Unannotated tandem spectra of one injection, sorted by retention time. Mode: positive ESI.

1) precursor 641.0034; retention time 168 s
161.055 70
170.983 68
178.117 69
193.095 84
213.122 127
215.138 128
260.170 69
261.111 77
280.089 67
280.171 71
299.100 65
309.091 64
387.271 72
510.241 68
519.986 68
540.009 78
582.017 74
601.395 79
602.021 999
603.019 240
637.977 78
639.291 157

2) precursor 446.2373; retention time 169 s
102.093 999
103.095 50
116.072 98
123.118 160
128.112 83
132.085 43
133.085 38
137.076 61
145.051 87
156.101 61
157.135 38
158.132 39
171.114 52
184.175 52
185.061 43
195.074 40
199.183 38
200.141 61
201.125 49
215.147 49
282.145 42
446.234 298

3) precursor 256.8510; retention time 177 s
99.043 42
102.092 707
103.077 40
116.106 54
121.105 89
123.117 420
124.122 50
128.106 88
143.098 50
145.051 333
146.054 105
162.075 100
166.990 42
184.096 72
184.173 110
193.142 60
196.139 37
202.106 999
203.113 111
228.128 61
231.891 37
245.148 54

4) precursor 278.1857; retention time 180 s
99.047 84
107.088 109
109.101 81
120.084 147
123.116 200
139.110 55
140.150 62
144.045 101
145.053 313
159.068 134
169.081 58
171.068 50
171.131 63
188.157 53
202.108 999
203.109 65
204.070 50
209.250 50
211.022 53
216.130 132
228.126 72
258.169 167

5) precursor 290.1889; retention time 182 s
102.094 196
121.103 24
123.117 234
124.125 30
133.106 39
143.037 29
143.097 37
145.052 216
146.056 28
162.079 25
184.146 26
185.102 45
202.107 999
203.108 109
207.124 30
227.138 50
228.129 86
235.120 24
245.155 42
247.051 60
284.182 33
285.187 26

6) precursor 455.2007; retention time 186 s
116.072 34
120.080 109
132.081 562
133.086 49
141.105 36
155.118 83
178.086 999
179.088 105
183.113 96
200.139 701
201.124 60
201.144 65
228.133 192
229.155 35
230.165 33
250.107 70
278.105 152
291.172 68
296.112 785
297.116 96
341.217 30
455.202 31

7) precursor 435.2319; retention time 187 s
98.098 50
102.097 63
103.098 38
115.041 25
133.051 844
144.105 230
145.052 38
145.103 36
161.047 39
162.074 44
178.051 33
202.108 197
228.127 34
230.123 26
230.141 32
258.135 177
259.141 30
276.097 37
276.146 999
277.145 119
324.208 27
341.174 27

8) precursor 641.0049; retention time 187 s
120.068 86
187.151 76
213.123 121
225.121 65
230.076 67
260.159 74
266.110 71
299.105 104
315.171 67
329.998 92
371.183 66
416.043 73
443.186 74
538.010 79
562.020 83
602.018 999
603.031 237
626.291 83
637.973 74
639.281 106
639.341 74
641.012 212

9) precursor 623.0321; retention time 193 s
289.944 74
290.929 47
291.940 42
309.952 41
329.960 43
331.953 125
333.949 42
351.959 90
353.955 54
373.964 44
393.971 215
395.965 48
413.977 153
415.973 140
455.987 213
457.984 57
475.993 236
477.989 403
540.006 999
541.006 119
558.018 342
623.033 925

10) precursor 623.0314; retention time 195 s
125.993 37
287.948 39
289.942 55
290.928 45
291.938 43
329.957 40
331.955 124
351.961 76
353.955 42
373.964 41
393.970 198
413.976 146
415.972 130
455.987 168
457.985 62
475.993 214
477.990 349
478.988 39
540.006 973
541.007 112
558.016 340
623.032 999

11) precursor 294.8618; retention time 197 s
99.047 53
102.093 257
110.070 41
115.042 75
123.115 244
126.052 40
143.098 95
145.051 202
159.064 177
162.080 50
169.097 37
184.099 42
184.168 47
202.107 999
203.111 108
216.124 501
217.131 77
227.141 113
228.129 61
245.152 55
284.189 80
293.132 45

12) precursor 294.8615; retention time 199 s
95.088 31
102.094 225
110.079 41
123.118 332
124.121 70
140.142 41
145.050 264
159.064 122
162.074 30
169.094 34
170.086 35
184.135 58
185.097 49
202.108 999
203.116 47
204.102 33
216.125 406
227.143 151
228.119 54
229.125 33
245.150 150
284.189 35

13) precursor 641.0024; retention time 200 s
213.125 85
217.093 67
226.115 87
229.112 62
229.159 99
234.092 72
243.087 76
258.146 114
262.123 90
301.163 72
330.120 69
381.016 75
415.240 116
540.002 75
582.002 137
598.295 62
602.023 999
603.024 262
626.140 63
637.294 73
639.293 342
639.365 99

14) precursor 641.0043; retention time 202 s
173.090 61
213.126 61
282.186 63
285.035 60
287.132 65
293.133 78
297.138 78
320.989 104
354.012 65
374.989 62
408.175 66
478.006 81
518.023 66
581.980 72
582.015 68
601.966 143
602.021 999
603.020 79
620.241 69
637.979 92
639.277 194
641.009 146

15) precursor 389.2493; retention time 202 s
117.062 49
125.007 43
129.065 54
130.066 77
141.055 43
149.103 43
151.061 60
159.090 77
160.070 51
169.046 45
170.058 46
173.083 82
185.098 80
187.051 42
194.033 42
196.140 65
197.127 112
215.133 61
298.999 43
387.210 49
387.237 117
389.250 999

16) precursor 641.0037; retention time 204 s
104.050 115
136.078 107
201.123 158
202.131 139
228.132 121
286.067 104
291.943 110
303.148 118
329.950 106
337.199 139
352.035 151
352.216 185
428.276 115
472.145 136
518.014 110
538.009 139
539.994 121
540.025 189
588.693 116
602.027 999
603.026 230
639.289 972

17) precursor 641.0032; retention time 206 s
143.122 70
161.075 56
184.063 56
184.170 43
232.125 47
249.114 49
298.141 52
300.153 43
310.170 64
338.926 44
417.659 42
432.667 47
438.962 45
466.173 42
511.091 53
526.074 49
582.021 184
602.020 999
603.024 144
604.020 68
637.976 115
639.277 62

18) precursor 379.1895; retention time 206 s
105.001 25
109.100 34
122.028 163
127.114 114
130.053 41
142.033 79
159.085 999
160.087 118
161.084 48
188.040 114
189.041 21
202.110 26
216.126 23
234.039 28
248.125 34

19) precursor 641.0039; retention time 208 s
158.057 71
192.062 77
199.180 67
213.070 68
222.135 69
275.174 66
280.145 75
307.032 70
338.990 67
364.116 65
366.111 85
378.181 95
384.974 66
410.211 77
424.284 71
518.014 72
582.007 111
593.280 70
602.020 999
603.028 243
622.060 138
641.007 143

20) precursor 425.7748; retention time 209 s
95.064 63
101.024 82
123.119 183
124.119 84
166.154 53
172.112 48
202.108 999
203.111 111
209.115 71
216.111 54
227.131 65
228.127 88
243.148 68
245.150 110
284.186 59
284.684 199
285.178 106
324.224 76
327.231 62
331.218 86
337.197 47
425.775 98

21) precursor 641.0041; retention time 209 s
96.049 42
127.086 49
145.014 45
147.069 59
184.106 49
249.980 47
254.102 47
275.160 45
323.107 44
339.023 52
340.207 43
350.054 46
367.167 45
455.980 57
457.003 48
540.005 91
542.011 47
562.028 55
601.853 50
602.024 999
603.022 127
640.999 259

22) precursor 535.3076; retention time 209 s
108.040 38
120.072 40
147.111 43
185.095 63
187.128 38
213.122 72
214.071 43
228.110 38
234.109 49
235.110 44
236.098 40
237.118 50
297.083 41
319.138 443
320.143 74
321.140 65
404.182 40
418.154 54
493.295 42
517.301 118
518.300 65
535.310 999

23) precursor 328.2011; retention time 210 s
123.121 239
125.058 72
140.139 62
145.050 211
159.065 113
184.174 67
185.160 62
189.075 63
197.174 65
202.108 999
203.111 161
216.124 391
217.127 63
227.142 112
228.101 63
228.122 70
242.141 99
245.154 97
246.134 88
246.161 69
249.064 62
284.185 122

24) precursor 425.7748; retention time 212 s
123.118 620
136.074 83
145.054 148
157.068 79
162.080 225
165.118 80
169.097 81
174.088 126
183.115 85
185.104 108
186.104 98
198.119 76
202.106 999
203.106 130
227.141 195
284.184 177
284.685 225
285.181 77
324.214 190
331.203 82
367.250 126
425.770 222

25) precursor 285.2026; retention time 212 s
95.093 59
99.045 90
101.027 125
102.093 77
109.104 68
123.116 359
140.064 55
145.050 990
146.056 75
178.051 89
184.101 76
184.132 329
187.116 55
202.108 999
203.112 139
216.107 938
217.110 129
220.039 54
227.137 165
228.121 86
245.149 151
285.202 410

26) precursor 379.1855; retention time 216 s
99.029 24
102.091 30
110.110 26
116.004 24
120.080 23
123.049 31
145.050 31
161.059 23
166.050 262
167.053 53
178.051 368
179.049 31
192.067 69
199.189 24
202.110 24
205.058 24
220.096 671
221.100 139
234.112 999
235.115 123
236.124 24
324.208 24

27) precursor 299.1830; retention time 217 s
102.096 27
116.107 79
123.118 59
139.112 21
145.048 39
149.136 19
165.979 21
176.095 20
184.127 19
202.105 213
216.124 66
227.139 22
230.095 19
237.157 26
246.129 53
252.155 19
257.068 33
257.245 22
258.088 18
275.074 71
276.091 20
299.184 999

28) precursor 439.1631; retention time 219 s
102.094 38
123.116 23
202.104 25
216.122 29
221.045 36
231.085 23
239.059 171
239.088 29
239.122 26
257.070 362
258.070 40
275.080 999
276.083 135
277.086 40
284.189 39
293.093 43

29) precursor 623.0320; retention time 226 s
269.936 42
289.943 58
290.926 50
331.954 96
333.951 39
349.963 44
351.960 90
373.965 42
393.971 234
395.966 42
413.977 132
415.972 145
455.987 187
457.983 57
475.994 215
477.989 376
478.986 43
540.006 999
541.010 106
558.017 345
559.021 51
623.033 893

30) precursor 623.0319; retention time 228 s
269.936 43
287.946 42
289.943 64
291.939 45
329.959 52
331.953 136
351.959 91
353.956 42
393.971 231
395.964 45
413.976 143
415.972 135
455.988 187
457.984 66
475.993 227
477.989 388
478.988 51
540.006 999
541.008 128
558.017 332
559.021 43
623.031 910

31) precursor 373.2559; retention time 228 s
102.032 64
102.093 102
105.036 81
123.115 90
125.999 61
145.055 178
181.031 69
202.108 135
211.151 59
215.186 69
220.108 80
246.026 69
258.173 130
270.977 122
274.134 71
296.930 64
324.215 85
331.132 69
333.953 73
355.246 62
371.202 68
373.257 999

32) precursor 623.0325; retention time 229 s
287.948 50
289.943 76
290.928 53
291.937 45
329.957 47
331.953 140
351.958 93
353.956 49
373.962 44
393.969 253
395.964 43
413.976 149
415.971 142
455.986 208
457.985 68
475.994 248
477.989 397
478.991 45
540.006 999
541.009 134
558.017 336
623.032 962

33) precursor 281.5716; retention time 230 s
120.046 236
132.046 225
145.050 452
159.055 214
160.059 191
162.077 195
202.106 999
217.064 158
223.070 212
224.083 294
226.067 140
227.081 180
228.123 145
230.061 143
231.069 163
238.052 179
242.072 144
251.066 473
252.077 948
255.082 342
259.067 180
278.057 165

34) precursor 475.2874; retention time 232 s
98.098 19
202.105 32
204.090 20
207.037 19
261.132 125
275.109 588
276.116 113
297.065 20
317.109 24
331.164 20
337.207 24
349.218 21
399.275 59
418.281 36
428.085 23
430.153 20
455.257 20
457.275 428
458.284 149
459.291 21
473.281 25
475.285 999

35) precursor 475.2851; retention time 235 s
185.101 22
217.109 27
261.134 85
275.111 937
276.116 58
399.268 47
400.275 30
439.264 46
455.244 20
457.275 719
457.340 19
458.279 156
475.288 999

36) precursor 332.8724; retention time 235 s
121.107 63
123.117 184
124.087 51
128.109 51
145.048 313
157.109 57
159.061 116
160.062 57
162.081 52
166.161 90
202.107 999
203.111 69
204.030 51
216.122 828
228.125 138
242.131 50
245.149 203
246.156 57
304.059 54
324.221 61
331.048 49
331.209 83

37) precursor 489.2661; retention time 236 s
117.072 34
138.021 35
165.018 93
213.070 74
214.068 41
217.104 76
221.067 31
233.070 28
248.071 35
265.095 38
275.111 898
276.112 48
277.120 32
291.082 32
298.122 26
341.063 27
413.251 28
431.265 50
471.253 213
472.258 72
487.260 28
489.267 999

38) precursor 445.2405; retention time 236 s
109.067 27
111.001 32
116.070 28
120.080 35
151.038 33
166.081 28
185.137 31
186.127 28
190.045 28
192.068 54
202.108 106
228.125 31
229.066 34
231.084 283
261.182 36
372.105 33
387.233 68
397.998 28
403.222 30
427.225 115
440.122 29
445.242 999

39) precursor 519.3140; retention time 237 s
137.020 57
209.061 41
215.054 41
236.107 40
246.894 42
261.077 41
261.136 42
273.071 52
274.116 46
279.143 42
305.158 116
311.072 44
319.136 360
320.134 56
381.706 66
390.153 44
398.189 52
410.242 46
461.306 98
501.306 289
517.139 53
519.315 999

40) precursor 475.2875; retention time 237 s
261.131 33
275.110 972
276.115 117
399.266 30
417.281 51
439.264 152
440.268 33
457.276 421
458.283 140
475.287 999

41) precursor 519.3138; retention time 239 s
186.109 15
261.127 38
305.157 27
319.136 653
320.139 103
321.145 30
427.226 14
461.319 26
462.311 21
483.289 73
501.304 390
502.307 117
503.297 19
519.314 999

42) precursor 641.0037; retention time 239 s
129.068 74
171.118 90
183.148 76
201.128 89
213.117 98
214.119 78
228.099 175
237.048 75
313.227 77
314.209 76
315.906 88
327.168 91
361.143 74
424.209 91
447.167 89
527.216 75
564.035 122
602.023 999
603.034 283
622.020 76
638.268 152
641.007 230

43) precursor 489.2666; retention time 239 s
113.099 21
159.115 23
165.021 53
185.115 26
202.055 22
203.117 20
213.066 81
228.118 26
251.058 25
267.046 26
275.111 641
276.115 62
277.124 25
323.007 23
324.212 25
326.159 29
413.250 27
415.194 34
431.265 87
470.092 38
471.261 172
489.266 999

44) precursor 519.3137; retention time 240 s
261.129 48
319.135 953
320.142 88
321.138 25
425.283 28
443.290 22
461.305 36
483.293 243
484.296 48
501.302 488
502.308 118
503.307 19
519.314 999

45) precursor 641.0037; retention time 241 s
143.088 61
160.029 67
164.921 73
181.140 61
206.059 60
214.126 69
215.129 77
222.151 85
239.188 65
310.187 67
330.094 71
339.179 62
341.173 78
395.688 79
443.153 75
478.821 67
511.256 70
518.002 72
540.008 61
582.030 110
602.024 999
603.038 231

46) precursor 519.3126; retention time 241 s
156.035 25
158.080 32
161.097 22
164.038 23
171.095 25
192.106 24
202.109 35
226.106 24
262.131 25
287.169 36
301.135 30
305.156 24
319.136 830
320.137 67
427.214 31
461.317 85
462.306 26
467.259 22
483.294 73
501.299 321
502.311 119
519.314 999

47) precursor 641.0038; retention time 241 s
107.054 64
187.145 62
251.132 65
263.167 74
277.098 81
296.035 62
301.075 62
335.033 73
336.083 73
337.193 87
403.156 85
477.987 106
520.637 61
529.136 62
540.000 73
546.224 245
582.021 62
602.023 999
603.023 275
622.035 227
638.420 68
639.368 71

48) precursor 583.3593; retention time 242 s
122.073 49
123.119 92
159.065 184
168.135 58
184.070 74
213.126 237
216.123 999
217.118 128
232.107 67
234.109 157
235.131 56
242.139 51
244.152 58
286.178 60
369.238 304
370.236 115
379.244 52
395.255 60
497.208 53
558.021 197
580.308 55
583.359 224

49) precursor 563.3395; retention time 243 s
123.109 15
189.060 23
231.071 18
283.070 17
301.121 20
305.154 57
345.153 33
363.162 585
364.167 119
365.157 20
471.258 16
479.134 19
505.252 19
505.344 24
507.358 16
527.313 175
528.322 48
534.127 16
545.330 402
546.334 92
547.329 18
563.339 999

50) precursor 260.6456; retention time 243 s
107.051 325
121.063 117
125.016 91
126.024 213
127.032 248
133.100 73
145.101 107
152.002 123
170.076 190
171.024 68
171.117 87
177.128 352
185.099 999
186.106 436
189.129 98
191.142 92
202.105 230
217.122 72
229.091 149
230.098 121
235.134 233
249.145 83

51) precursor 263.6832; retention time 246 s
102.093 478
123.118 545
126.055 61
128.109 89
136.119 70
143.092 162
145.050 277
157.000 80
165.125 62
172.955 61
177.096 71
184.173 60
185.098 88
193.119 72
202.108 999
203.117 96
204.109 61
206.999 68
228.124 198
230.089 93
245.154 74
245.230 84

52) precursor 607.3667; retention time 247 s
115.074 48
120.082 50
166.092 48
170.066 53
201.109 46
227.045 48
228.180 53
240.138 50
269.124 49
281.074 51
339.952 52
407.185 344
503.035 46
531.340 59
535.127 48
539.975 50
549.364 95
571.354 81
589.350 289
590.365 71
605.311 55
607.371 999

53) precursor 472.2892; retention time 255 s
95.088 31
101.023 77
102.093 91
110.095 32
115.041 59
123.120 151
145.050 109
159.066 217
201.108 45
202.109 59
203.112 32
216.122 999
217.126 170
218.131 46
242.139 82
258.169 728
259.172 88
275.109 154
284.191 53
371.217 60
457.274 111
472.283 67

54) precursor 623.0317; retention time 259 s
269.937 45
287.948 42
289.945 72
290.928 49
329.958 49
331.954 124
351.960 97
353.954 48
393.971 227
395.968 49
413.976 176
415.972 162
455.986 188
457.984 79
475.994 224
477.990 405
478.990 43
540.005 999
541.010 121
558.017 335
559.019 42
623.033 993

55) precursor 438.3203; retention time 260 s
99.103 50
140.979 41
167.140 43
184.173 78
192.055 43
195.138 85
196.140 72
202.107 49
213.085 41
217.124 57
264.075 51
295.179 43
298.201 602
299.203 51
312.148 54
337.202 75
338.231 999
339.232 172
352.903 44
382.268 60
436.021 46
438.318 345

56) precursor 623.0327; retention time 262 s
287.947 37
289.942 43
291.939 36
331.954 92
351.959 72
393.969 189
395.965 38
413.977 121
415.973 134
455.987 158
457.984 58
475.993 195
477.989 327
478.990 52
540.006 940
541.008 94
558.018 285
559.022 36
623.033 999

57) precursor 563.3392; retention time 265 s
168.119 40
177.058 48
184.073 46
197.137 41
211.129 40
220.103 35
266.125 44
276.974 34
285.102 39
300.091 40
305.167 59
349.244 34
361.157 46
363.163 318
364.164 48
427.162 37
505.320 48
506.338 38
545.329 150
546.356 49
561.320 52
563.339 999

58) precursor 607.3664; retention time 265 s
149.138 222
220.090 162
227.049 169
227.093 158
264.134 162
288.120 202
295.189 202
349.218 178
375.302 151
387.203 190
393.212 285
399.204 158
407.180 264
451.215 999
452.218 253
508.138 153
549.342 236
550.325 197
589.354 181
590.360 294
605.320 197
605.371 151

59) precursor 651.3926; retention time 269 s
120.076 78
185.175 73
205.062 78
210.893 62
217.038 63
230.095 69
231.036 67
237.150 73
238.082 63
321.248 67
361.048 60
364.210 65
437.216 75
442.180 60
451.215 173
500.275 68
575.370 71
586.119 61
622.033 123
633.389 61
649.372 71
651.386 999

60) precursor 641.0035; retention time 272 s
130.063 56
188.912 62
224.016 62
231.090 74
241.134 55
316.137 70
345.127 54
372.133 60
379.071 70
406.297 60
456.199 70
489.068 62
518.010 63
539.999 68
582.015 74
595.986 54
601.970 92
602.025 999
603.010 139
603.049 91
622.025 59
639.289 58

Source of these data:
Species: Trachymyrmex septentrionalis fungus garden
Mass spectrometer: maXis
This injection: method: C18 reversed phase, ESI positive, maXis Q-TOF; extract: dichloromethane:methanol 2:1; material: fungus garden
Data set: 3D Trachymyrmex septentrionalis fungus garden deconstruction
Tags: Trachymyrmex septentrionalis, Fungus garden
